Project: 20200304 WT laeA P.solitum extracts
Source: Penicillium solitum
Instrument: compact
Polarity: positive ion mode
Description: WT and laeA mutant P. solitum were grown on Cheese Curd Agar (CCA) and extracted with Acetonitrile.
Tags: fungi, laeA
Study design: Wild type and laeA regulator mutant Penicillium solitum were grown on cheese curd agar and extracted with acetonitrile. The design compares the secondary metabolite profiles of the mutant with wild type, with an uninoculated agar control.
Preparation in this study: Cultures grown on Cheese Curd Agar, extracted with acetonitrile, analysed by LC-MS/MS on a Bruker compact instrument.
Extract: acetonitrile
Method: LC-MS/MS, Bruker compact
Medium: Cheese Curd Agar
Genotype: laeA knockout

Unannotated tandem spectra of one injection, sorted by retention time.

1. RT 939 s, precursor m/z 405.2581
- Very strong: 405.2637
- Weak: 119.0856, 142.0674, 171.0612, 196.1137, 283.2616, 293.1327, 318.2359, 390.2333, 403.2239

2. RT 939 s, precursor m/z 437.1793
- Very strong: 303.1169, 331.1927, 332.2299
- Strong: 119.0877, 315.1293, 352.2740, 371.1205, 435.2743

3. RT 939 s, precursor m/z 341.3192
- Very strong: 95.0871, 107.0817, 109.0973, 111.0856, 135.1185, 136.1175, 169.1889, 195.0942, 261.2144, 297.3446

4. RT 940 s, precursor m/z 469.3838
- Very strong: 469.3851
- Strong: 467.3728
- Medium: 172.1155
- Weak: 111.1275, 116.0550, 133.0856, 173.1223, 177.1073, 270.2378, 467.3256

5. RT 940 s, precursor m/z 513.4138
- Very strong: 513.4137
- Strong: 511.4016
- Weak: 99.1170, 133.0818, 133.1109, 221.0851, 313.1108, 425.2234, 439.2070, 511.4650

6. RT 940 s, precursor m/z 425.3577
- Very strong: 318.2437, 423.3458
- Strong: 133.0818, 315.1318
- Medium: 109.1151, 127.1143, 167.1026, 189.0189, 301.1546, 320.2620

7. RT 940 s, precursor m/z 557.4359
- Very strong: 557.4437
- Medium: 555.4277
- Weak: 128.1510, 133.0859, 177.1255, 262.1850, 278.1341, 449.3633, 555.3511, 555.4693

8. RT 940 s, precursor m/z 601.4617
- Very strong: 601.4656
- Medium: 177.1126, 599.4467
- Weak: 129.9857, 167.0095, 174.1626, 493.3057, 517.3950, 599.3259, 599.5099

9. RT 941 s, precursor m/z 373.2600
- Very strong: 373.2576
- Weak: 95.0882, 101.0751, 140.0904, 266.1313, 288.1555, 313.2000, 371.2022, 371.2524

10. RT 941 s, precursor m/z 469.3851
- Very strong: 469.3881
- Weak: 116.0536, 133.0877, 172.1176, 467.3749

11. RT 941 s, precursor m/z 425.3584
- Very strong: 425.3615
- Weak: 149.0200, 189.0157, 301.1397, 315.1203, 318.2474, 319.2452, 320.2527, 423.3330, 423.3665

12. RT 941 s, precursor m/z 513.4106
- Very strong: 513.4140
- Weak: 133.0848, 172.1171, 177.1115, 239.1450, 408.4117, 425.2532, 439.1979, 511.4021, 511.5063

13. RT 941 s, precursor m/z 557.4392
- Very strong: 557.4381
- Medium: 555.4258
- Weak: 107.0738, 133.0911, 174.1272, 214.1602, 319.2387, 320.2714, 371.2378, 555.5231

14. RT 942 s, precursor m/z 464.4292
- Very strong: 462.3128
- Strong: 107.0695, 133.0932, 155.0736, 462.3690
- Medium: 100.0835, 156.0721, 195.1195, 303.2522, 359.2073

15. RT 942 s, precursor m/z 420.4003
- Very strong: 418.2816
- Strong: 149.0284, 336.2466
- Medium: 119.0820, 142.0583, 151.0951, 232.1006, 293.1305, 294.1568, 334.2273

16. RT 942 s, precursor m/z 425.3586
- Very strong: 425.3609
- Weak: 130.0068, 167.0641, 189.0165, 301.1432, 315.1224, 318.2392, 319.2495, 320.2544, 423.3430

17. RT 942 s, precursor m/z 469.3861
- Very strong: 469.3892
- Weak: 99.1206, 116.0525, 133.0882, 172.1129, 213.0782, 268.0268, 467.2185, 467.3729

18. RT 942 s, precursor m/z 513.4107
- Very strong: 513.4134
- Medium: 511.3931
- Weak: 97.1005, 99.1206, 133.0850, 172.1224, 177.1133, 436.7745, 457.2235, 474.1694

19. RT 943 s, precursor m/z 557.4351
- Very strong: 557.4393
- Strong: 555.4222
- Medium: 174.1315, 371.2417
- Weak: 133.0812, 163.0118, 214.1610, 250.1734, 267.1517, 512.6720

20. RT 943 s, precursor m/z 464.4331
- Very strong: 462.3116
- Strong: 133.0806
- Medium: 99.1176, 186.0825, 211.0058, 223.9672, 337.0100, 358.1893, 377.2477, 439.9944

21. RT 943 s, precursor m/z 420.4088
- Very strong: 418.2989
- Strong: 336.2535
- Medium: 119.0883, 171.0668, 194.1138, 293.1351, 333.1625, 334.2437, 350.3341, 417.2913

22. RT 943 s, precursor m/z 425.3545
- Very strong: 423.3376
- Strong: 127.1114, 133.0849, 167.1034, 189.0159, 301.1439, 318.2460, 320.2509, 423.2251, 423.3795

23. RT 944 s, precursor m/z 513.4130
- Very strong: 513.4136
- Strong: 511.3950
- Weak: 99.1184, 129.9914, 133.0851, 177.1107, 313.1011, 320.2568, 439.2112, 495.2137

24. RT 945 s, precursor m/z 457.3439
- Very strong: 119.0859, 455.3351
- Strong: 189.0199, 311.2359, 313.1909, 316.1224, 320.2547, 331.1398, 332.0804, 413.2891

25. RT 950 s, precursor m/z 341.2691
- Very strong: 341.2643
- Medium: 107.0835, 153.1262
- Weak: 95.1086, 97.1005, 121.0991, 135.1183, 149.1377, 184.2225, 339.1274

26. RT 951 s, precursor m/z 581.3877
- Very strong: 115.1103, 141.0885, 397.1390, 475.3917, 555.0190, 579.3473
- Strong: 136.0519, 247.0985, 271.1512, 579.4633

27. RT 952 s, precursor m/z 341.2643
- Very strong: 341.2646
- Strong: 97.1010
- Medium: 95.0475, 95.0885, 100.0766, 107.0842, 109.1014, 135.1169, 255.0298, 339.4020

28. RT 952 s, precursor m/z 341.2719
- Very strong: 95.0863, 97.0704, 102.0987, 109.0966, 125.0869, 137.0929, 142.1201, 187.1537, 188.0298, 279.2263

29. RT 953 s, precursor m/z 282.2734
- Very strong: 97.1026
- Strong: 95.0893, 97.0645, 100.0780, 107.0843, 109.1021, 114.0909
- Medium: 108.0903, 135.1185, 147.1172

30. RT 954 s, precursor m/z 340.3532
- Very strong: 340.3549
- Strong: 97.1008
- Medium: 97.0675, 100.0767, 102.0937, 111.0820, 111.1156, 121.1038, 127.1088, 128.1108

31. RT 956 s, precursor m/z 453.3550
- Very strong: 451.2930, 453.3558
- Weak: 107.0761, 107.9750, 130.1640, 156.9880, 159.0724, 267.1286, 318.2371, 395.2242

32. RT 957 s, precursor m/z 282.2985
- Very strong: 95.0862, 97.1018
- Strong: 96.0875, 97.0667, 100.0761, 107.0865, 109.1049, 114.0904
- Medium: 121.1008, 135.1227

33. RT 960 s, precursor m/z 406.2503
- Very strong: 293.1357
- Strong: 155.0699, 196.1095, 336.2518
- Medium: 98.0331, 142.0588, 294.1385, 319.2419, 320.2511, 390.2297

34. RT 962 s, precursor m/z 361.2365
- Very strong: 361.2328
- Strong: 119.0872
- Medium: 98.0381, 228.2402, 268.2944, 276.1246, 313.2247, 315.2325, 359.2106, 359.2800

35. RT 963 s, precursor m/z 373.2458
- Very strong: 283.2567, 371.2763
- Strong: 107.0513, 122.0974, 129.9843, 184.2095, 262.1432, 313.1754, 329.2031, 371.2173

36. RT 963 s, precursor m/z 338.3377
- Very strong: 97.1041
- Strong: 107.0864, 109.1016, 111.0843, 114.0898, 232.0850
- Medium: 100.0741, 135.1287, 139.1102, 149.1296

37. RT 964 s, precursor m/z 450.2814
- Very strong: 239.1525

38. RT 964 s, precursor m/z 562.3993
- Very strong: 562.4045
- Weak: 129.9942, 218.0717, 323.1229, 343.1588, 439.2117, 483.5101, 559.4390, 560.3901, 560.4397

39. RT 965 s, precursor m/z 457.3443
- Very strong: 321.2529, 455.3410
- Strong: 119.0948, 177.1134, 181.0885, 315.1105, 318.2471, 320.2908, 350.2543, 455.3971

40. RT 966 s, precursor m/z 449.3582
- Very strong: 449.3543
- Medium: 337.2339
- Weak: 98.0340, 127.0334, 156.0878, 186.0852, 225.1163, 337.1720, 338.2354, 341.2612

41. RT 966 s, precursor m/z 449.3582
- Very strong: 449.3564
- Medium: 337.2337
- Weak: 142.0580, 156.0824, 186.0856, 215.0910, 337.1623, 338.2373, 447.2781, 447.3146

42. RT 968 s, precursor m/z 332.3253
- Very strong: 119.0856
- Strong: 240.2699
- Medium: 134.0942, 212.2400, 238.1588
- Weak: 117.0679, 120.1036, 129.9868, 174.1309, 241.2787

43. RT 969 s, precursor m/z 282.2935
- Very strong: 97.1004, 100.0752
- Strong: 95.0874, 97.0653, 109.1018, 121.1013
- Medium: 107.0869, 111.0802, 114.0913, 125.0974

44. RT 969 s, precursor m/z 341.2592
- Very strong: 341.2634
- Medium: 109.1010
- Weak: 98.0957, 189.0566, 205.2083, 206.9984, 226.0146, 227.0914, 232.1175, 339.2718

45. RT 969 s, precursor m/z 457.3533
- Very strong: 457.3488
- Weak: 187.0038, 275.1076, 318.2527, 320.2690, 321.2663, 329.1035, 455.2518, 455.3311, 455.3658

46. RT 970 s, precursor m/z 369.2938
- Very strong: 369.2971
- Medium: 324.3192
- Weak: 125.0994, 129.9826, 130.0249, 135.0376, 170.9580, 187.2219, 214.9633, 365.3214

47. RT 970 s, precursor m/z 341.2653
- Very strong: 341.2672
- Medium: 95.0911, 107.0863, 121.1008, 125.0157, 129.9838, 135.1149, 149.1432, 172.1712, 255.0666

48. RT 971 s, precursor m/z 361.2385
- Very strong: 361.2347
- Strong: 119.0856
- Medium: 97.1036, 105.0414, 159.0574, 209.0661, 256.1645, 268.3089, 315.1746, 359.2419

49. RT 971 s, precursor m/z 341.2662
- Very strong: 341.2707
- Medium: 112.0963, 129.9909
- Weak: 120.9851, 176.1110, 185.1570, 195.1081, 229.0424, 254.0786, 296.2915

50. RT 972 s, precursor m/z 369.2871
- Very strong: 232.0915, 324.3340
- Strong: 99.1196, 120.9808, 198.1180, 199.9667, 254.0727, 261.1416, 283.2624, 327.2074

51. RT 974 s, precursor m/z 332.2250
- Very strong: 330.2357
- Strong: 119.0877, 330.2036
- Medium: 212.2439, 240.3050, 330.2977
- Weak: 129.9895, 194.1115, 238.1612, 275.1896

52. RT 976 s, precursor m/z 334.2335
- Very strong: 119.0862
- Medium: 118.9786, 129.9849, 212.2367, 240.2717, 259.2304, 332.2379, 334.2384
- Weak: 216.1407, 319.1828

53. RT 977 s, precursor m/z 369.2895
- Very strong: 194.1134, 283.2607, 324.3252
- Strong: 157.0344, 158.0927, 173.0502, 197.1037, 233.0710, 325.3682, 367.3338

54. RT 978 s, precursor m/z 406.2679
- Very strong: 196.1099, 293.1371
- Strong: 119.0848, 142.0609, 390.2180
- Medium: 171.0617, 193.1079, 320.2498, 333.1623, 336.2545

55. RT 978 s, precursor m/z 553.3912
- Very strong: 313.1809
- Strong: 551.3592
- Medium: 314.1808
- Weak: 263.1893, 287.1393, 315.1803, 318.2454, 550.6824, 551.0774, 551.6296

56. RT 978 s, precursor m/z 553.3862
- Very strong: 313.1795
- Strong: 551.3631
- Medium: 263.1948, 314.1798, 449.4035
- Weak: 233.0942, 263.2183, 274.1300, 449.3451, 471.3433

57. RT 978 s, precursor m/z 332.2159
- Very strong: 332.2204
- Medium: 119.0857, 330.2390
- Weak: 129.9876, 194.1101, 212.2360, 240.2682, 241.2795, 313.1042, 330.3300

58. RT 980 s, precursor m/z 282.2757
- Very strong: 95.0860, 97.0655, 97.1021, 107.0852, 114.0922
- Strong: 100.0789, 109.1040, 111.0822, 111.1175, 135.1163

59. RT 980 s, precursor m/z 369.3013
- Very strong: 369.3029
- Medium: 129.9908, 165.1561, 170.1040, 218.0857, 232.0942, 260.1407, 310.2006, 324.3221, 333.2861

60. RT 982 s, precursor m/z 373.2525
- Very strong: 373.2563
- Medium: 129.9873, 283.2680
- Weak: 132.9864, 255.2265, 312.3276, 330.2021, 371.2656, 371.2967, 371.4062

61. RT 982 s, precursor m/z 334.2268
- Very strong: 119.0849
- Strong: 240.2706
- Medium: 129.9872, 241.2695, 332.2382
- Weak: 161.0255, 174.1311, 193.1274, 212.2396, 332.3218

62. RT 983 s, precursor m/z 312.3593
- Very strong: 270.2762
- Strong: 97.1061, 98.1031, 116.1036, 135.0899, 158.9677, 310.3655

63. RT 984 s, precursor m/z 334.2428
- Very strong: 119.0862
- Strong: 240.2715
- Medium: 129.9863, 209.1541, 212.2336, 332.2234
- Weak: 97.1038, 111.0836, 188.9860, 190.9767

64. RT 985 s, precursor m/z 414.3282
- Very strong: 414.3288
- Weak: 129.9862, 156.9900, 170.9651, 201.0686, 259.0571, 283.2623, 284.2693, 320.2581, 345.2463

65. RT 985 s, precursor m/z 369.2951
- Very strong: 369.2991
- Medium: 130.1593, 194.1192, 283.2694, 312.3344, 324.3251, 367.3623
- Weak: 131.1574, 232.9800, 256.2627

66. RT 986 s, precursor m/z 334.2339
- Very strong: 119.0836
- Strong: 240.2757
- Medium: 117.0672, 120.0920, 129.9910, 134.1026, 332.2179
- Weak: 210.9964, 247.1493, 332.3410

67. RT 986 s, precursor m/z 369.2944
- Very strong: 369.2997
- Strong: 129.9846, 312.3277, 324.3350
- Medium: 97.0211, 107.9649, 130.1564, 218.0713, 232.0975, 283.2537

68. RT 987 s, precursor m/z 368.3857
- Very strong: 368.3820
- Strong: 130.1558, 232.0864, 324.3242
- Medium: 119.0156, 135.0049, 168.1414, 283.2703, 312.3310, 313.3175

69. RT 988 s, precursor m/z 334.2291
- Very strong: 119.0851
- Strong: 240.2730
- Medium: 129.9865, 184.1166, 212.2448, 332.2177, 332.3387
- Weak: 135.0949, 161.0316, 195.1265

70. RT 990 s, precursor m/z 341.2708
- Very strong: 341.2715
- Medium: 129.9820, 185.1838, 298.3189
- Weak: 101.0810, 107.9629, 115.1318, 121.1019, 186.2174, 210.1855

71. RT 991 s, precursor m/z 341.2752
- Very strong: 114.0963, 129.9924, 203.0631, 339.1324
- Strong: 112.0846, 112.1278, 135.1242, 156.0726, 195.1031, 297.1773

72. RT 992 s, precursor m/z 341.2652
- Very strong: 100.0773, 106.0726, 111.0830, 151.9879
- Strong: 102.0894, 119.0810, 142.9366, 154.9688, 155.1603, 298.3161

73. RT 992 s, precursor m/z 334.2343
- Very strong: 119.0851
- Strong: 129.9863
- Medium: 116.9967, 120.0888, 159.0731, 240.2720, 332.2194, 334.2366
- Weak: 130.0894, 194.1162

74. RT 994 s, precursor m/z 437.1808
- Very strong: 129.9850, 232.0991
- Strong: 189.0102, 217.0826, 232.9774, 303.1261, 332.2189, 371.1704, 435.2166, 435.3080

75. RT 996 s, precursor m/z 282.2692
- Very strong: 95.0868, 97.1026
- Strong: 97.0659, 100.0759, 109.1040, 111.0869, 114.0933, 121.1014
- Medium: 96.0853, 128.1028

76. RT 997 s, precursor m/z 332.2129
- Very strong: 119.0876
- Strong: 240.2691
- Medium: 115.0525, 120.0924, 129.9855, 134.0973, 194.1207, 212.2342, 238.1562, 332.2172

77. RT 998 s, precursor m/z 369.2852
- Very strong: 129.9861, 232.0940, 283.2655, 324.3247
- Strong: 143.1118, 217.0434, 269.2646, 325.3648
- Medium: 130.0160, 138.1122

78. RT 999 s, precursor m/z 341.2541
- Very strong: 232.0986
- Strong: 101.0840, 111.0881, 132.9913, 135.0081, 154.9762, 158.1654, 166.0107, 271.1655, 339.1270

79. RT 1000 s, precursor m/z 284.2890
- Very strong: 95.0864, 97.1021
- Strong: 97.0643, 100.0761, 107.0856, 111.0835, 114.0916, 121.1033, 162.9009
- Medium: 109.1025

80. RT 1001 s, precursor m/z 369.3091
- Very strong: 283.2596
- Strong: 232.0895, 324.3266
- Medium: 95.0850, 129.9886, 135.0041, 171.0998, 232.9808, 233.0898, 325.3326

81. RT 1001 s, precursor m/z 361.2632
- Very strong: 119.0871
- Strong: 120.0926, 158.9606, 268.3015
- Medium: 170.9638, 193.1180, 269.3184, 315.2033, 324.3643, 359.2119

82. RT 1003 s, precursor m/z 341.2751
- Very strong: 98.1031, 129.9904, 134.9997, 232.0921
- Strong: 130.0296, 201.2019, 204.0529, 215.0989, 250.9989, 339.1369

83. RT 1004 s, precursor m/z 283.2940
- Very strong: 95.0850, 97.0665, 97.1016, 100.0759, 111.0807
- Strong: 107.0867, 109.1021, 114.0915, 121.1014, 135.1166

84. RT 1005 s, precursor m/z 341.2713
- Very strong: 125.1390, 129.9900, 151.9630, 154.1257, 165.0169
- Strong: 111.0833, 121.1087, 126.0076, 228.0338, 258.1308

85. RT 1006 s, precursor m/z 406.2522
- Very strong: 196.1091
- Strong: 293.1368
- Medium: 119.0852, 135.0018, 142.0604, 142.9430, 232.1015, 292.1369, 336.2488, 404.3248

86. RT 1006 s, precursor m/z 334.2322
- Very strong: 119.0851
- Strong: 129.9867
- Medium: 115.0588, 132.9852, 134.1004, 136.1156, 149.1347, 212.2372, 240.2705, 332.2227

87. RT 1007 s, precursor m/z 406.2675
- Very strong: 119.0850, 200.1044, 293.1396
- Strong: 112.0495, 134.9984, 155.0624, 159.0744, 196.1138, 232.0965, 336.2742

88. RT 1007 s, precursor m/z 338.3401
- Very strong: 95.0833, 97.1018
- Strong: 109.1049, 111.1153, 135.0038, 142.1269, 165.0253, 232.0910
- Medium: 100.0732, 162.1248

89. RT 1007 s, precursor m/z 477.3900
- Very strong: 475.3536
- Strong: 477.3886
- Medium: 129.9904, 232.0857, 474.3462, 475.4321
- Weak: 343.2625, 369.1599, 458.2384, 475.2758

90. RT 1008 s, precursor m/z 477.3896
- Very strong: 475.3517
- Medium: 129.9878
- Weak: 191.0311, 220.1434, 236.9862, 261.1785, 274.1502, 318.2436, 431.2566, 474.3377

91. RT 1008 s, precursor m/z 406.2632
- Very strong: 406.2596
- Medium: 196.1119
- Weak: 112.0488, 119.0852, 142.0607, 232.0892, 292.1270, 293.1384, 336.2444, 390.2332

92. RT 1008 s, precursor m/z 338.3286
- Very strong: 95.0869, 97.1005, 109.0973, 114.0929, 132.9848, 135.0039, 189.0851, 232.0877
- Strong: 107.0852, 121.1028

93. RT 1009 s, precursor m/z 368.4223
- Very strong: 368.4272
- Weak: 95.0885, 129.9869, 135.0031, 163.0335, 178.1194, 232.0909, 324.3225, 325.3207, 325.3507

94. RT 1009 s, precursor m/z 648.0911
- Very strong: 129.9883
- Strong: 226.9496, 265.9622, 318.2459, 334.2496, 350.2208, 380.2802, 427.2286, 629.4112, 645.0858

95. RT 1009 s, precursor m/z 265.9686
- Very strong: 129.9874
- Medium: 125.0939, 126.9800, 132.9893, 134.1052, 139.1344, 144.0553, 157.0837, 228.2297, 228.2569

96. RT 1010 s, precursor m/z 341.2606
- Very strong: 341.2644
- Weak: 95.0839, 109.1109, 120.9848, 129.9890, 135.0016, 135.1176, 171.1664, 255.2346, 339.1270

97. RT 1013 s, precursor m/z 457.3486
- Very strong: 457.3496
- Weak: 129.9881, 200.1987, 283.2740, 315.1284, 319.2400, 320.2595, 321.2643, 323.1231, 455.3302

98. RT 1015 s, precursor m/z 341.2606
- Very strong: 129.9816, 168.9983
- Strong: 95.0840, 125.1047, 149.1246, 161.0658, 206.9967, 230.9689, 321.3385, 339.2118

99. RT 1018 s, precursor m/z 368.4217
- Very strong: 368.4261
- Weak: 165.0200, 232.0984, 232.1325, 265.1476, 283.2589, 324.3171, 324.3394, 325.3181, 366.4110

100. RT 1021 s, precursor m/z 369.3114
- Very strong: 283.2600
- Strong: 129.9889, 324.3227, 324.3687
- Medium: 107.9671, 212.1460, 232.0916, 232.1188, 235.0154, 354.1903
